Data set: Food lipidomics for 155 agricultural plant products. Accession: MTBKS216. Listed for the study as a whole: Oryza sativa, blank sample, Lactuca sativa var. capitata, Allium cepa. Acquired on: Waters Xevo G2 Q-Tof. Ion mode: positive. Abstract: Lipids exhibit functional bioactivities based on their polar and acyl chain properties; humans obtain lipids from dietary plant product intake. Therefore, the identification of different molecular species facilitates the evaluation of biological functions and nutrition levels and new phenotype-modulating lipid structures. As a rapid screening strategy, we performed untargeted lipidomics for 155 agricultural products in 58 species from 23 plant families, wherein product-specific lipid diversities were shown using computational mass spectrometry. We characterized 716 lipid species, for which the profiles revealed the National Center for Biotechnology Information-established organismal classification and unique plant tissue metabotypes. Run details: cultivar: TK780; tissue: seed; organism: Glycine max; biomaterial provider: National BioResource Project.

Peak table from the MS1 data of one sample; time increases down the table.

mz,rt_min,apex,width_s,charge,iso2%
285.1772,0.70,6.7e2,4,-,-
170.1310,0.71,1.4e3,3,-,-
253.1412,0.71,1.0e3,8,-,-
185.0826,0.71,7.3e2,7,-,-
195.1240,0.71,7.0e2,4,-,-
267.1205,0.71,5.8e2,2,-,-
205.0861,0.71,1.1e3,6,-,-
195.1373,0.71,9.8e2,6,-,-
139.0740,0.71,7.7e2,2,-,-
193.1456,0.71,6.5e2,3,-,-
169.1237,0.71,5.7e2,8,-,-
269.1793,0.72,8.2e2,1,-,-
269.1368,0.72,8.1e2,3,-,-
209.1537,0.72,6.2e2,6,-,-
229.1061,0.72,1.1e3,2,-,-
267.1669,0.72,8.6e2,1,-,-
195.1016,0.72,8.1e2,8,-,-
230.1411,0.72,7.2e2,3,-,-
139.0759,0.73,7.8e2,13,-,-
187.0947,0.73,1.1e3,3,-,-
271.1564,0.73,7.2e2,6,-,-
221.1189,0.73,6.3e2,3,-,-
209.1177,0.73,1.1e3,11,-,-
227.1998,0.73,1.0e3,3,-,-
391.2859,0.73,1.0e3,2,-,-
231.1595,0.73,7.4e2,5,-,-
271.1893,0.73,5.9e2,1,-,-
255.1269,0.73,5.7e2,3,-,-
309.2088,0.74,6.6e2,2,-,-
193.1217,0.74,7.3e2,8,-,-
197.1188,0.74,7.0e2,3,-,-
241.1080,0.74,5.7e2,3,-,-
111.1174,0.74,5.7e2,1,-,-
188.9583,0.75,1.6e3,14,-,-
183.1392,0.75,5.7e2,2,-,-
165.0920,0.76,1.0e3,2,-,-
129.1297,0.76,7.7e2,4,-,-
243.1599,0.76,8.3e2,4,-,-
197.1211,0.77,1.0e3,2,-,-
211.1009,0.77,9.5e2,2,-,-
127.0785,0.77,8.2e2,1,-,-
245.1402,0.77,7.5e2,5,-,-
223.1299,0.77,7.2e2,4,-,-
241.1443,0.77,1.2e3,9,-,-
253.1444,0.77,8.1e2,3,-,-
185.0798,0.77,7.4e2,7,-,-
243.1231,0.77,6.6e2,7,-,-
229.1063,0.78,7.7e2,4,-,-
103.9564,0.78,7.3e2,3,-,-
151.1031,0.78,1.1e3,2,-,-
239.1300,0.78,1.1e3,8,-,-
179.1063,0.78,9.0e2,11,-,-
273.1720,0.78,8.6e2,3,-,-
288.1699,0.78,6.8e2,2,-,-
265.1467,0.78,6.3e2,4,-,-
211.0981,0.79,8.3e2,1,-,-
134.1188,0.79,6.5e2,6,-,-
253.1824,0.79,6.1e2,1,-,-
301.1631,0.79,5.9e2,2,-,-
244.1557,0.79,9.9e2,2,-,-
318.1899,0.79,7.2e2,3,-,-
246.1683,0.79,6.8e2,3,-,-
260.1486,0.80,1.4e3,3,-,-
213.1482,0.80,1.1e3,8,-,-
272.1861,0.80,6.4e2,3,-,-
288.1783,0.80,9.7e2,5,-,-
215.1277,0.80,7.3e2,11,-,-
190.9585,0.80,1.5e3,20,-,-
199.0962,0.80,1.2e3,2,-,-
199.1643,0.80,1.0e3,2,-,-
257.1363,0.80,8.0e2,5,-,-
267.1522,0.81,1.1e3,3,-,-
119.0899,0.81,1.1e3,9,-,-
239.1626,0.81,1.0e3,2,-,-
237.1504,0.81,9.5e2,5,-,-
188.9656,0.81,7.6e2,2,-,-
197.1552,0.81,6.4e2,2,-,-
225.1126,0.81,1.2e3,12,-,-
173.1200,0.81,6.8e2,3,-,-
211.0922,0.81,6.3e2,2,-,-
276.1429,0.81,6.2e2,4,-,-
193.1257,0.81,5.9e2,2,-,-
253.1417,0.82,1.2e3,2,-,-
269.2458,0.82,1.1e3,3,-,-
217.1799,0.82,8.0e2,2,-,-
197.1166,0.82,7.4e2,3,-,-
283.1522,0.82,8.7e2,3,-,-
251.1877,0.82,8.5e2,6,-,-
227.1957,0.82,7.6e2,2,-,-
157.0841,0.83,1.2e3,4,-,-
155.0698,0.83,6.8e2,5,-,-
171.0988,0.83,1.1e3,1,-,-
183.1392,0.83,6.7e2,1,-,-
170.1286,0.83,2.0e3,8,1,-
199.1688,0.83,1.3e3,1,-,-
201.1147,0.83,1.2e3,3,-,-
269.1382,0.83,1.1e3,10,-,-
244.1526,0.83,9.1e2,2,-,-
209.1172,0.84,1.2e3,12,-,-
171.1492,0.84,1.1e3,20,-,-
